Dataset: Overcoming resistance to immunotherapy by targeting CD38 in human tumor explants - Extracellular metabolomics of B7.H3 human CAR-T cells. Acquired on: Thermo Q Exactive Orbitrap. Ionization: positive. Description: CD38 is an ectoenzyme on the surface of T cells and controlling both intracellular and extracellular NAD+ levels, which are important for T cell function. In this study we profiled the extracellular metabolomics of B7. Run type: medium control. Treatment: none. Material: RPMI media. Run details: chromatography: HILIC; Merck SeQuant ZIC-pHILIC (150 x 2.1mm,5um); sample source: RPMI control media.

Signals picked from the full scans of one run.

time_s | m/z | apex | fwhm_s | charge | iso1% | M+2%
113 | 267.196 | 4.2e5 | 8 | - | - | -
113 | 238.180 | 4.1e5 | 8 | - | - | -
113 | 377.231 | 4.1e5 | 8 | - | - | -
113 | 209.154 | 3.8e5 | 8 | - | - | -
113 | 357.206 | 3.8e5 | 12 | - | - | -
113 | 195.138 | 3.8e5 | 9 | - | - | -
113 | 211.133 | 3.7e5 | 7 | - | - | -
114 | 192.138 | 2.0e6 | 8 | - | - | -
114 | 652.412 | 1.8e6 | 13 | - | - | -
114 | 295.227 | 1.2e6 | 12 | - | - | -
114 | 279.134 | 1.0e6 | 8 | - | - | -
114 | 606.345 | 8.6e5 | 10 | - | - | -
114 | 313.237 | 7.9e5 | 9 | - | - | -
114 | 446.296 | 6.8e5 | 5 | - | - | -
114 | 296.132 | 6.6e5 | 6 | - | - | -
114 | 167.107 | 6.3e5 | 7 | - | - | -
114 | 224.055 | 5.6e5 | 7 | - | - | -
114 | 309.227 | 5.5e5 | 6 | - | - | -
114 | 191.164 | 5.4e5 | 6 | - | - | -
114 | 396.274 | 5.1e5 | 8 | - | - | -
114 | 101.060 | 4.9e5 | 8 | - | - | -
114 | 235.154 | 4.5e5 | 6 | - | - | -
114 | 269.211 | 4.4e5 | 8 | - | - | -
114 | 454.294 | 3.6e5 | 13 | - | - | -
115 | 496.341 | 2.9e6 | 17 | 1 | 26 | -
115 | 494.325 | 2.5e6 | 18 | - | - | -
115 | 180.066 | 1.6e6 | 9 | - | - | -
115 | 331.248 | 1.6e6 | 13 | - | - | -
115 | 353.230 | 1.3e6 | 8 | - | - | -
115 | 544.341 | 1.1e6 | 21 | 1 | 29 | -
115 | 113.060 | 1.0e6 | 6 | - | - | -
115 | 390.071 | 9.4e5 | 6 | - | - | -
115 | 379.249 | 8.4e5 | 7 | - | - | -
115 | 255.159 | 7.4e5 | 6 | - | - | -
115 | 267.170 | 4.8e5 | 9 | - | - | -
116 | 380.164 | 2.7e6 | 18 | 1 | 31 | -
116 | 251.185 | 1.4e6 | 8 | - | - | -
116 | 696.438 | 9.9e5 | 14 | 1 | 30 | -
116 | 740.464 | 6.6e5 | 9 | - | - | -
116 | 518.336 | 6.4e5 | 7 | - | - | -
116 | 490.323 | 4.8e5 | 7 | - | - | -
117 | 608.386 | 2.6e6 | 13 | 1 | 29 | -
117 | 163.042 | 2.5e6 | 3 | - | - | -
117 | 73.076 | 2.2e6 | 5 | - | - | -
117 | 249.160 | 2.2e6 | 11 | - | - | -
117 | 98.071 | 1.8e6 | 3 | - | - | -
117 | 97.076 | 1.2e6 | 7 | - | - | -
117 | 163.133 | 1.1e6 | 7 | - | - | -
117 | 210.149 | 9.4e5 | 7 | - | - | -
117 | 101.071 | 8.5e5 | 3 | - | - | -
118 | 398.115 | 3.2e6 | 13 | - | - | -
118 | 375.058 | 3.1e6 | 9 | 1 | 30 | -
118 | 120.081 | 1.8e6 | 9 | - | - | -
118 | 87.026 | 1.3e6 | 10 | - | - | -
118 | 500.305 | 1.0e6 | 13 | - | - | -
118 | 482.294 | 9.2e5 | 14 | - | - | -
118 | 495.329 | 8.8e5 | 9 | - | - | -
118 | 314.150 | 7.9e5 | 13 | - | - | -
118 | 115.036 | 7.4e5 | 7 | - | - | -
120 | 494.142 | 3.3e6 | 8 | - | - | -
120 | 686.231 | 3.2e6 | 8 | 1 | 45 | -
120 | 161.040 | 3.1e6 | 10 | - | - | -
120 | 76.798 | 3.0e6 | 7 | - | - | -
120 | 464.283 | 2.5e6 | 9 | - | - | -
120 | 517.331 | 2.1e6 | 13 | - | - | -
120 | 100.021 | 1.7e6 | 7 | - | - | -
120 | 393.160 | 1.5e6 | 10 | - | - | -
120 | 291.116 | 9.2e5 | 9 | - | - | -
120 | 76.909 | 9.1e5 | 10 | - | - | -
120 | 402.270 | 7.8e5 | 8 | - | - | -
120 | 70.065 | 5.3e5 | 10 | - | - | -
121 | 198.053 | 3.1e6 | 10 | - | - | -
121 | 669.205 | 2.5e6 | 9 | 1 | 41 | -
121 | 217.064 | 2.1e6 | 10 | - | - | -
121 | 83.775 | 1.9e6 | 10 | - | - | -
121 | 510.170 | 1.7e6 | 10 | - | - | -
121 | 313.098 | 1.7e6 | 9 | - | - | -
121 | 76.797 | 1.3e6 | 8 | - | - | -
121 | 707.160 | 9.6e5 | 10 | - | - | -
121 | 130.065 | 8.2e5 | 11 | - | - | -
121 | 314.161 | 7.0e5 | 13 | - | - | -
121 | 148.076 | 6.3e5 | 13 | - | - | -
121 | 91.735 | 6.2e5 | 9 | - | - | -
121 | 76.908 | 5.2e5 | 9 | - | - | -
122 | 91.053 | 3.6e6 | 8 | - | - | -
122 | 177.068 | 3.3e6 | 9 | - | - | -
122 | 505.212 | 1.5e6 | 13 | - | - | -
122 | 182.025 | 9.5e5 | 10 | - | - | -
122 | 713.169 | 7.6e5 | 10 | - | - | -
122 | 75.026 | 4.9e5 | 9 | - | - | -
123 | 360.087 | 2.1e6 | 11 | - | - | -
123 | 335.139 | 1.8e6 | 14 | - | - | -
123 | 246.107 | 1.6e6 | 17 | - | - | -
123 | 176.054 | 1.3e6 | 9 | - | - | -
123 | 439.173 | 1.1e6 | 17 | - | - | -
123 | 375.098 | 1.0e6 | 10 | - | - | -
123 | 468.309 | 7.1e5 | 17 | - | - | -
123 | 399.117 | 6.9e5 | 10 | - | - | -
123 | 465.287 | 6.7e5 | 11 | - | - | -
123 | 160.060 | 6.3e5 | 9 | - | - | -
